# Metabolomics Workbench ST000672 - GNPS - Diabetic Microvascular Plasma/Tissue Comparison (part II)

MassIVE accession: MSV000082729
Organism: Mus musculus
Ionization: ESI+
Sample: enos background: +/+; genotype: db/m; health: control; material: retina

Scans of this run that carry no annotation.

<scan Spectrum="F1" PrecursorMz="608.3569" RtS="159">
<mz_values>184.0719 341.3091 467.3372 548.3306</mz_values>
<intensity_values>11 3 100 6</intensity_values>
</scan>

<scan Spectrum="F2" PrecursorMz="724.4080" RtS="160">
<mz_values>88.1130 680.2063 724.4059</mz_values>
<intensity_values>15 4 100</intensity_values>
</scan>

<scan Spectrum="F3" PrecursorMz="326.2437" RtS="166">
<mz_values>88.1138 139.0162 211.1408 225.1254 241.1907 267.2010 267.2160 309.1579 309.2230 326.2403</mz_values>
<intensity_values>100 10 12 10 13 10 14 11 58 56</intensity_values>
</scan>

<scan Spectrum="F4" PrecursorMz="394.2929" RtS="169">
<mz_values>149.0212 150.0277 151.0267 152.0327 170.0387 195.1263 271.9737 377.2584 377.3267 394.2926</mz_values>
<intensity_values>19 27 24 9 10 16 11 33 12 100</intensity_values>
</scan>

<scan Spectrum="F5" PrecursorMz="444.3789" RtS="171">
<mz_values>59.0630 102.1293 165.0903 233.1915 315.1815 315.2161 384.0204 399.2538 427.3076 444.3790</mz_values>
<intensity_values>23 2 1 2 6 1 2 2 11 100</intensity_values>
</scan>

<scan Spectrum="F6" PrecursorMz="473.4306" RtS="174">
<mz_values>88.0767 88.1133 413.2662 473.4305</mz_values>
<intensity_values>3 95 26 100</intensity_values>
</scan>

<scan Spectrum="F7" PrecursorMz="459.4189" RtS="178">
<mz_values>69.0465 74.0985 88.1119 316.1833 325.1840 339.1992 398.2982 399.3018 441.3322 459.4124</mz_values>
<intensity_values>4 40 4 3 4 3 5 13 4 100</intensity_values>
</scan>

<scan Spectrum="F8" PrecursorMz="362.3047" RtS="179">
<mz_values>57.0737 71.0874 95.0860 253.2533 271.2624 283.2655 327.2892 345.2990</mz_values>
<intensity_values>4 3 4 24 7 4 100 52</intensity_values>
</scan>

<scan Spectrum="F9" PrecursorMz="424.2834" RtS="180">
<mz_values>133.0875 237.1481 239.1508 266.1466 308.2962 323.2281 364.2624 383.2477 407.3359 424.2859</mz_values>
<intensity_values>8 39 33 11 9 90 10 8 20 100</intensity_values>
</scan>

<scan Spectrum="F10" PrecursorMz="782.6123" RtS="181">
<mz_values>205.2007 234.2054 250.2038 390.3192 392.3341 392.3537 397.2874 678.4360 764.5148 782.6103</mz_values>
<intensity_values>15 32 12 6 21 8 33 11 6 100</intensity_values>
</scan>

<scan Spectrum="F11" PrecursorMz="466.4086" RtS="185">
<mz_values>239.1499 323.2316 324.2292 405.2335 406.2293 419.3676 431.2680 449.2675 449.3788 466.4023</mz_values>
<intensity_values>8 9 14 14 84 15 36 15 89 100</intensity_values>
</scan>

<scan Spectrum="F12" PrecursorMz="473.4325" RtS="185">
<mz_values>88.1132 413.2665 415.2777 473.4330</mz_values>
<intensity_values>13 100 4 14</intensity_values>
</scan>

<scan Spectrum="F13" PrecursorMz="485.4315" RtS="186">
<mz_values>100.1133 307.2455 323.2224 324.2299 342.2357 383.2455 384.2526 425.3415 444.2713 485.4289</mz_values>
<intensity_values>22 9 59 100 9 9 21 7 6 62</intensity_values>
</scan>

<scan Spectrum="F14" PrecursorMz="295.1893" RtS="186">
<mz_values>84.0856 85.0302 162.0984 179.1114 194.0920 203.1060 221.1154 222.1274 235.1022 278.1927</mz_values>
<intensity_values>34 25 39 25 51 78 100 46 56 61</intensity_values>
</scan>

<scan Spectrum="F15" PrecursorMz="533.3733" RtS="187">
<mz_values>59.0630 143.1178 231.0154 413.2624 442.3690 460.3748 473.2644 498.3796 515.4541 533.3665</mz_values>
<intensity_values>16 12 5 5 10 11 7 5 18 100</intensity_values>
</scan>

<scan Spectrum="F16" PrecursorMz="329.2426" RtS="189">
<mz_values>98.9848 174.9918 176.9888 209.0951 250.9979 252.9983 311.3235 329.2438</mz_values>
<intensity_values>12 6 3 1 2 6 1 100</intensity_values>
</scan>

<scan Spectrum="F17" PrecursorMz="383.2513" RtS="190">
<mz_values>323.2252 383.2535</mz_values>
<intensity_values>100 24</intensity_values>
</scan>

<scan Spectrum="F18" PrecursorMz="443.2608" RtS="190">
<mz_values>256.2648 309.2093 323.2262 341.2375 383.2475 383.2835 425.3739 443.2543</mz_values>
<intensity_values>4 17 83 3 19 4 11 100</intensity_values>
</scan>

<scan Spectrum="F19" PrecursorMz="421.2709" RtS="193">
<mz_values>88.1141 113.0007 169.0255 253.2514 257.0012 326.0325 338.2001 339.2055 380.2421 421.2701</mz_values>
<intensity_values>3 24 80 3 9 4 3 8 3 100</intensity_values>
</scan>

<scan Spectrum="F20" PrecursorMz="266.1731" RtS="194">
<mz_values>88.1120 89.0633 128.0588 150.0657 151.1118 182.0948 224.1119 231.1243 249.1483 249.1706</mz_values>
<intensity_values>61 32 28 41 41 34 100 51 53 79</intensity_values>
</scan>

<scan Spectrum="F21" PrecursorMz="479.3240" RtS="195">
<mz_values>59.0633 88.1133 89.1171 479.3244</mz_values>
<intensity_values>8 100 25 28</intensity_values>
</scan>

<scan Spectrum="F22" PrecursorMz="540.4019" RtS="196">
<mz_values>88.1132 249.1728 266.1348 327.1859 372.9622 400.9738 480.1559 480.2308 523.3295 523.4247</mz_values>
<intensity_values>100 17 17 38 30 16 46 23 24 66</intensity_values>
</scan>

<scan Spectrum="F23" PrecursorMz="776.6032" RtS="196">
<mz_values>113.1329 149.0239 167.0326 228.1963 279.1623 391.2830 591.3635 661.6174</mz_values>
<intensity_values>4 33 10 3 13 100 7 9</intensity_values>
</scan>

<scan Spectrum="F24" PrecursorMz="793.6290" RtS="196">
<mz_values>220.1631 221.1756 250.1775 266.1763 294.1736 362.3030 391.2847 408.3055 776.5887 793.6254</mz_values>
<intensity_values>4 49 37 15 6 16 12 100 5 88</intensity_values>
</scan>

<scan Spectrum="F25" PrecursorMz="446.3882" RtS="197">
<mz_values>59.0625 223.0663 299.2548 309.2130 316.1782 317.1804 405.2157 405.2417 405.3158 446.3820</mz_values>
<intensity_values>14 3 2 7 2 2 4 3 5 100</intensity_values>
</scan>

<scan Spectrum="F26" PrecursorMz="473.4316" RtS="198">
<mz_values>88.0769 88.1131 413.2649 473.4308</mz_values>
<intensity_values>3 91 23 100</intensity_values>
</scan>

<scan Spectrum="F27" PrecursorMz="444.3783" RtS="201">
<mz_values>59.0630 133.0878 165.0920 185.1155 315.1773 315.1934 324.2307 427.3075 427.3758 444.3785</mz_values>
<intensity_values>34 4 4 5 16 5 10 28 11 100</intensity_values>
</scan>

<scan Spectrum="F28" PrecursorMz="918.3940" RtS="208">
<mz_values>767.2878 783.2911 807.3179 901.3597 918.3861</mz_values>
<intensity_values>16 4 29 100 34</intensity_values>
</scan>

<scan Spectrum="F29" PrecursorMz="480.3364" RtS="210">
<mz_values>88.1133 89.1163 90.1198 280.1955 281.2026 331.2170 436.2794 451.2978 463.3989 480.3370</mz_values>
<intensity_values>100 38 4 5 4 4 4 14 20 100</intensity_values>
</scan>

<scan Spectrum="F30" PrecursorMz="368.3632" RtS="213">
<mz_values>59.0632 88.1135 102.1290 281.0989 281.1689 309.2789 310.3100 333.2776 351.2443 368.3631</mz_values>
<intensity_values>92 14 6 5 5 12 7 4 6 100</intensity_values>
</scan>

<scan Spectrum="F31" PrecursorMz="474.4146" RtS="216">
<mz_values>71.0907 88.1150 325.3108 413.2670 414.2705 439.3404 439.3495 457.2603 457.3652 474.4151</mz_values>
<intensity_values>2 5 61 7 47 2 6 4 3 100</intensity_values>
</scan>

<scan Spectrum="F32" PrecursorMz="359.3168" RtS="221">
<mz_values>88.1126 240.9866 256.9676 257.9670 267.2685 272.1652 298.9495 341.3037 342.0972 359.3117</mz_values>
<intensity_values>11 5 5 6 4 3 4 30 100 90</intensity_values>
</scan>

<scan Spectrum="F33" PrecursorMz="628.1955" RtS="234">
<mz_values>207.0321 223.0639 266.9996 281.0499 341.0174 355.0700 371.1010 429.0891 445.1187 628.1941</mz_values>
<intensity_values>8 24 24 21 20 100 98 15 27 77</intensity_values>
</scan>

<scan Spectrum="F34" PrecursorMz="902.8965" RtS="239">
<mz_values>649.2103 689.2410 767.2875 768.2910 807.3189 808.3226 885.3639 886.3669 902.8941</mz_values>
<intensity_values>4 5 11 5 8 4 100 74 5</intensity_values>
</scan>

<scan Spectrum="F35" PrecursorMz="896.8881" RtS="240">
<mz_values>689.2411 767.2856 807.3144 878.5520 885.3661 886.3581 888.3715 890.3513 891.3740 896.8820</mz_values>
<intensity_values>14 17 17 9 100 15 15 7 81 28</intensity_values>
</scan>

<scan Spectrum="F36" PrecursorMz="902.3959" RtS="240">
<mz_values>649.2083 689.2391 767.2853 807.3170 885.3630 886.3647 887.0835 887.7608 888.0156 902.3904</mz_values>
<intensity_values>6 7 15 12 100 4 5 16 4 13</intensity_values>
</scan>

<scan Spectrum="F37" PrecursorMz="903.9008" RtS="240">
<mz_values>768.2905 808.3237 885.3653 886.3674 887.3713 888.3725 903.8939</mz_values>
<intensity_values>8 6 14 100 40 10 4</intensity_values>
</scan>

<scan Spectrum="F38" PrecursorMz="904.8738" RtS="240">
<mz_values>769.2912 809.3218 885.3652 886.3663 887.3713 888.3762 889.3771 904.8708</mz_values>
<intensity_values>7 6 35 9 100 20 3 10</intensity_values>
</scan>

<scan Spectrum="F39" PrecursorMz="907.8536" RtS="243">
<mz_values>890.3792 907.8471</mz_values>
<intensity_values>11 100</intensity_values>
</scan>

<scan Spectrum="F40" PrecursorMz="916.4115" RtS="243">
<mz_values>689.2483 767.2906 807.3148 885.3610 902.3929 907.3486 908.3556 916.4070</mz_values>
<intensity_values>3 5 4 100 7 5 7 21</intensity_values>
</scan>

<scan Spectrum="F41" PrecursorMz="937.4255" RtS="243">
<mz_values>767.2936 807.3165 885.3657 902.3920 937.4295</mz_values>
<intensity_values>4 5 100 21 9</intensity_values>
</scan>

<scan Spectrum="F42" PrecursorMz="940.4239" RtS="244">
<mz_values>88.1120 886.3686 889.3840 907.3509 908.3531 909.3614 940.4216</mz_values>
<intensity_values>4 8 4 100 76 7 30</intensity_values>
</scan>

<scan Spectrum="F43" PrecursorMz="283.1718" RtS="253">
<mz_values>88.1137 102.9686 114.9611 162.9919 163.0267 171.0231 223.0024 223.0475 223.0852 227.0849</mz_values>
<intensity_values>19 60 100 33 45 40 17 17 18 20</intensity_values>
</scan>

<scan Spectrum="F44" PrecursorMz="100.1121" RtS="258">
<mz_values>53.0428 55.0573 83.0876 100.1145</mz_values>
<intensity_values>5 100 85 93</intensity_values>
</scan>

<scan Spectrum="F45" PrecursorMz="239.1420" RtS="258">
<mz_values>105.0341 110.0268 127.0501 152.0711 154.0837 163.0758 170.0821 180.0799 197.0927 239.1407</mz_values>
<intensity_values>16 8 14 13 6 32 9 5 15 100</intensity_values>
</scan>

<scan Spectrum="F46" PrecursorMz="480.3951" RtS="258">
<mz_values>88.1134 89.1167 90.1196 463.3826 480.3912</mz_values>
<intensity_values>78 32 5 3 100</intensity_values>
</scan>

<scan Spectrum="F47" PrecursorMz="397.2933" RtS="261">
<mz_values>59.0631 60.0673 155.0323 173.0418 276.9506 285.1700 296.1899 336.9007 338.3414 397.2928</mz_values>
<intensity_values>38 7 11 19 6 21 4 4 9 100</intensity_values>
</scan>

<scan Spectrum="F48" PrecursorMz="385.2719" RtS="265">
<mz_values>59.0624 88.1138 161.1322 256.1289 280.9814 344.3506 367.3366 368.2691 368.3858 385.2764</mz_values>
<intensity_values>8 7 4 5 4 68 17 4 7 100</intensity_values>
</scan>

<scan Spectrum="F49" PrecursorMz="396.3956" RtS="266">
<mz_values>59.0633 321.3133 338.3398 396.3921</mz_values>
<intensity_values>100 3 13 78</intensity_values>
</scan>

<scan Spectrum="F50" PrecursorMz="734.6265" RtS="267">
<mz_values>173.0425 184.0741 285.1669 327.0833 338.3404 396.3940 397.2916 397.4072 415.3188 734.6270</mz_values>
<intensity_values>6 50 8 4 3 5 100 4 3 47</intensity_values>
</scan>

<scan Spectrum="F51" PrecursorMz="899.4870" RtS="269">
<mz_values>503.1875 622.4835 695.5042 696.5123 831.4160 831.4375 880.4886 880.5485 881.5575 899.4799</mz_values>
<intensity_values>76 13 74 5 14 24 11 11 12 100</intensity_values>
</scan>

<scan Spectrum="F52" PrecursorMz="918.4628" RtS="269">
<mz_values>223.9702 503.1863 733.4624 831.4263 918.4625</mz_values>
<intensity_values>2 54 2 19 100</intensity_values>
</scan>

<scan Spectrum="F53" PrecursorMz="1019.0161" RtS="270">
<mz_values>343.3586 344.3506 681.6839 975.4142 1019.0215</mz_values>
<intensity_values>3 100 88 3 17</intensity_values>
</scan>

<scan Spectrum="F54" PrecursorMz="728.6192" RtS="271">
<mz_values>113.1332 149.0235 167.0340 261.1475 279.1588 391.2837</mz_values>
<intensity_values>3 41 12 4 15 100</intensity_values>
</scan>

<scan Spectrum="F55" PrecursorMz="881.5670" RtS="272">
<mz_values>695.5023 696.5041</mz_values>
<intensity_values>21 100</intensity_values>
</scan>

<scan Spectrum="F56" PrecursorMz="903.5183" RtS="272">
<mz_values>207.9977 696.5066 717.4834 718.4877 736.4956 816.4632 886.3846</mz_values>
<intensity_values>30 24 9 100 3 24 67</intensity_values>
</scan>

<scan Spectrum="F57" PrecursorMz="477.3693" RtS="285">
<mz_values>59.0633 394.2171 404.3893 459.4113 460.2892 477.3701</mz_values>
<intensity_values>46 3 2 1 2 100</intensity_values>
</scan>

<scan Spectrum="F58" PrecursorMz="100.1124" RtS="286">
<mz_values>53.0407 55.0578 83.0872 100.1141</mz_values>
<intensity_values>3 100 76 88</intensity_values>
</scan>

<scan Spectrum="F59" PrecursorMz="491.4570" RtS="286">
<mz_values>83.0870 84.0884 100.1128 101.0717 101.1169 123.1196 352.3245 392.2812 418.3656 491.4536</mz_values>
<intensity_values>2 1 27 1 10 3 3 3 12 100</intensity_values>
</scan>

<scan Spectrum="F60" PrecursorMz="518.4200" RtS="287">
<mz_values>83.0864 100.1134 123.1066 123.1191 379.3292 444.3820 445.3849 501.3919 516.8202 518.4183</mz_values>
<intensity_values>6 49 2 6 3 10 30 3 5 100</intensity_values>
</scan>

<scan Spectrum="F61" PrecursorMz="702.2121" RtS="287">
<mz_values>223.0619 267.0009 281.0534 341.0191 355.0715 371.1001 429.0869 445.1177 445.1346 702.2133</mz_values>
<intensity_values>18 9 17 30 61 61 47 23 9 100</intensity_values>
</scan>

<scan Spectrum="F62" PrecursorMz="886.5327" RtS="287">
<mz_values>385.2693 387.2853 695.5037 697.4901 697.5214 699.5211 700.5245 701.5250 869.5286 886.5330</mz_values>
<intensity_values>4 9 5 3 6 19 13 34 3 100</intensity_values>
</scan>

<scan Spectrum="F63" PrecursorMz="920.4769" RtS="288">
<mz_values>503.1848 504.1801 505.2015 833.4399 920.4733</mz_values>
<intensity_values>5 2 64 26 100</intensity_values>
</scan>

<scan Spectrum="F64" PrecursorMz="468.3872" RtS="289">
<mz_values>88.1115 89.0611 133.0854 177.1160 283.1752 427.3360 433.4117 451.3414 451.3640 468.3826</mz_values>
<intensity_values>5 5 8 5 42 4 3 3 18 100</intensity_values>
</scan>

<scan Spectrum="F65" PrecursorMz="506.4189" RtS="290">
<mz_values>88.1135 123.1166 367.3371 432.3835 433.3870 506.4180</mz_values>
<intensity_values>100 7 6 8 42 82</intensity_values>
</scan>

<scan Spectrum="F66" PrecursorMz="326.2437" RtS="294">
<mz_values>59.0527 88.1133 102.1268 127.0859 155.0780 266.1295 309.1495 309.1828 309.1991 309.2318</mz_values>
<intensity_values>7 100 21 9 5 10 14 38 15 21</intensity_values>
</scan>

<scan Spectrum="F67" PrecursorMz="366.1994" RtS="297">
<mz_values>88.1121 201.0451 223.1084 237.1267 279.0949 279.1290 282.2095 283.1782 284.2982 324.1983</mz_values>
<intensity_values>31 16 11 5 100 6 8 4 27 6</intensity_values>
</scan>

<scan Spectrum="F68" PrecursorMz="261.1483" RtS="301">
<mz_values>88.1119 98.9766 140.0019 141.0047 158.9938 159.0345 159.9887 160.0320 201.0664 244.1304</mz_values>
<intensity_values>16 100 42 29 8 15 15 15 14 6</intensity_values>
</scan>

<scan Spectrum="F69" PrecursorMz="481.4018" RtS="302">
<mz_values>88.1129 89.1170 139.0668 151.0757 163.1521 289.2909 394.2661 428.3329 446.3685 481.3974</mz_values>
<intensity_values>42 35 10 5 8 13 16 8 100 57</intensity_values>
</scan>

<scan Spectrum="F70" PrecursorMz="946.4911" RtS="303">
<mz_values>503.1890 531.2180 859.4575 901.3431 946.4907</mz_values>
<intensity_values>2 47 17 12 100</intensity_values>
</scan>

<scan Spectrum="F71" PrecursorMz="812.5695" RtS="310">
<mz_values>623.5013 795.5123</mz_values>
<intensity_values>100 11</intensity_values>
</scan>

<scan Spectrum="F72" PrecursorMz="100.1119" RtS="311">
<mz_values>53.0429 55.0574 71.9517 83.0874 100.1140</mz_values>
<intensity_values>6 100 4 92 84</intensity_values>
</scan>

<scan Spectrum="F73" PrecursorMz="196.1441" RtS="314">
<mz_values>69.9635 71.9427 73.0316 112.0508 113.9508 131.9623 154.0946 154.9776 179.0890 196.1465</mz_values>
<intensity_values>12 10 7 25 76 11 16 100 8 49</intensity_values>
</scan>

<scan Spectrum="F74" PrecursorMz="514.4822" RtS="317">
<mz_values>88.1135 100.1133 497.3775 514.4750</mz_values>
<intensity_values>56 5 7 100</intensity_values>
</scan>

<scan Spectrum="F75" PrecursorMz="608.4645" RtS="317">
<mz_values>104.1095 166.0693 184.0724 475.4013 531.3865 590.4446 608.4614</mz_values>
<intensity_values>3 1 7 1 2 2 100</intensity_values>
</scan>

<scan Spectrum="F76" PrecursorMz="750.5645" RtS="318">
<mz_values>163.0736 184.0722 343.1522 360.1576 478.3216 496.3506 567.4414 691.4232 691.4506 750.5610</mz_values>
<intensity_values>1 16 1 1 2 6 10 6 1 100</intensity_values>
</scan>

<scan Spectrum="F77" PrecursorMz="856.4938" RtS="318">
<mz_values>184.0722 517.4768 671.4861 671.5147 673.5134 693.4909 715.4647 797.5155 813.4458 856.4905</mz_values>
<intensity_values>2 4 1 2 1 2 17 1 7 100</intensity_values>
</scan>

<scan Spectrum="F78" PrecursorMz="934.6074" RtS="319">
<mz_values>184.0728 207.9968 543.4904 675.3494 727.5582 749.5358 847.4985 847.5266 874.4634 876.5464</mz_values>
<intensity_values>7 9 8 11 14 35 6 12 20 100</intensity_values>
</scan>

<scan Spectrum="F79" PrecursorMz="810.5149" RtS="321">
<mz_values>385.2745 625.5187 669.4868 810.5084</mz_values>
<intensity_values>8 27 100 96</intensity_values>
</scan>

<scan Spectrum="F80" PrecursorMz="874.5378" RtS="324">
<mz_values>572.3238 613.5135 614.5211 646.4811 689.6459 691.4711 787.4567 811.7095 815.4601 874.5343</mz_values>
<intensity_values>1 1 9 1 2 15 2 1 12 100</intensity_values>
</scan>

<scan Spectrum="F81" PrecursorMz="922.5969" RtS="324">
<mz_values>184.0728 425.1740 507.2066 507.2271 531.4885 532.4933 723.5296 835.4468 849.5174 922.5941</mz_values>
<intensity_values>8 2 4 7 11 16 3 5 2 100</intensity_values>
</scan>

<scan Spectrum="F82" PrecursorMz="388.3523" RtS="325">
<mz_values>88.1135 129.0545 259.1872 267.2697 284.2967 328.0862 344.3199 371.2238 371.3145 388.3545</mz_values>
<intensity_values>7 12 6 34 61 7 13 15 27 100</intensity_values>
</scan>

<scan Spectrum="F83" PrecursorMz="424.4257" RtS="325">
<mz_values>59.0638 88.1159 100.1102 133.0867 177.1134 239.1487 323.2176 325.2826 407.2713 407.3342</mz_values>
<intensity_values>35 16 7 29 14 100 10 27 14 46</intensity_values>
</scan>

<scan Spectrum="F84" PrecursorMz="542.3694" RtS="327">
<mz_values>222.9861 225.0064 235.0284 357.2330 477.2979 495.3015 507.3308 524.3754 525.3513 542.3743</mz_values>
<intensity_values>10 32 10 9 15 19 100 8 15 83</intensity_values>
</scan>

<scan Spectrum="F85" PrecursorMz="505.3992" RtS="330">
<mz_values>59.0624 84.0796 88.1130 114.0695 115.0860 123.1226 392.2760 432.3748 432.4145 505.4051</mz_values>
<intensity_values>44 2 2 2 3 2 3 19 3 100</intensity_values>
</scan>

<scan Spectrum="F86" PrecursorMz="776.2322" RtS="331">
<mz_values>281.0487 341.0173 355.0717 371.1004 429.0895 445.1174 503.1033 519.1315 741.1918 776.2308</mz_values>
<intensity_values>25 17 45 41 22 24 13 11 21 100</intensity_values>
</scan>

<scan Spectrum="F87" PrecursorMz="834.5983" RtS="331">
<mz_values>184.0731 427.3777 649.5182 693.4858 774.4446 834.5965</mz_values>
<intensity_values>12 5 100 12 3 77</intensity_values>
</scan>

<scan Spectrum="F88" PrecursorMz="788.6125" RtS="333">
<mz_values>184.0741 603.5349 645.4814 646.4993 647.4929 730.5387 788.6130</mz_values>
<intensity_values>17 39 6 7 100 18 79</intensity_values>
</scan>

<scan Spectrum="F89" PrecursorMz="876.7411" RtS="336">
<mz_values>184.0726 503.1866 550.3282 599.5063 651.5261 691.6365 693.4778 695.4910 856.5632 874.4659</mz_values>
<intensity_values>61 100 32 16 24 17 15 54 16 26</intensity_values>
</scan>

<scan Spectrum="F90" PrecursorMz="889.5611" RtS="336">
<mz_values>184.0725 629.5380 717.4820 841.4729 878.5668 879.5699 880.5734 881.5719 882.5773 889.5560</mz_values>
<intensity_values>13 5 15 13 100 9 12 11 6 25</intensity_values>
</scan>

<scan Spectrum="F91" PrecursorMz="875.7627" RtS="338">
<mz_values>184.0726 503.1871 504.1938 690.6318 690.6563 788.4637 832.4382 854.5792 855.5403 855.5762</mz_values>
<intensity_values>37 42 52 25 34 74 24 100 17 65</intensity_values>
</scan>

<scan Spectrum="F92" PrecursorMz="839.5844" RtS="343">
<mz_values>652.5383 653.5417 654.5443 696.5067 697.5093 698.5131</mz_values>
<intensity_values>24 21 72 19 21 100</intensity_values>
</scan>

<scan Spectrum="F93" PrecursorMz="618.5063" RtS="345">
<mz_values>88.1129 119.0887 341.3047 465.3279 523.2269 531.4122 583.3218 601.3187 601.3885 618.5140</mz_values>
<intensity_values>32 3 18 3 4 11 7 4 3 100</intensity_values>
</scan>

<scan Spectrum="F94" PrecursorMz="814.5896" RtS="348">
<mz_values>341.3052 342.3086 343.3117 627.5338 628.5375 629.5399 672.5048 673.5088</mz_values>
<intensity_values>5 6 3 14 22 100 6 45</intensity_values>
</scan>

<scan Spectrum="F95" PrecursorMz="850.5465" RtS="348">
<mz_values>184.0737 343.1937 651.5328 695.5016 763.4564 792.5500 850.5575</mz_values>
<intensity_values>4 2 35 28 12 5 100</intensity_values>
</scan>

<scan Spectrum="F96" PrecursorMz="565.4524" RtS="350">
<mz_values>59.0637 120.9964 193.0175 362.2116 379.2112 380.2165 489.3963 505.4362 548.4067 548.4418</mz_values>
<intensity_values>35 31 11 15 15 19 100 22 64 14</intensity_values>
</scan>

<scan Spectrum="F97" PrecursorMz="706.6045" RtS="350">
<mz_values>184.0739 185.0773 186.0774 187.0820 688.5734</mz_values>
<intensity_values>100 33 25 4 4</intensity_values>
</scan>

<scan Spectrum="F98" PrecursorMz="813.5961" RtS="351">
<mz_values>341.3056 342.3092 627.5338 628.5364 672.5059</mz_values>
<intensity_values>7 6 14 100 20</intensity_values>
</scan>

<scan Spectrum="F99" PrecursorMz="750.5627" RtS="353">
<mz_values>184.0734 609.4858 750.5570</mz_values>
<intensity_values>12 68 100</intensity_values>
</scan>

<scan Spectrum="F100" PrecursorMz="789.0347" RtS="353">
<mz_values>603.5323 647.5035 648.5081</mz_values>
<intensity_values>7 100 57</intensity_values>
</scan>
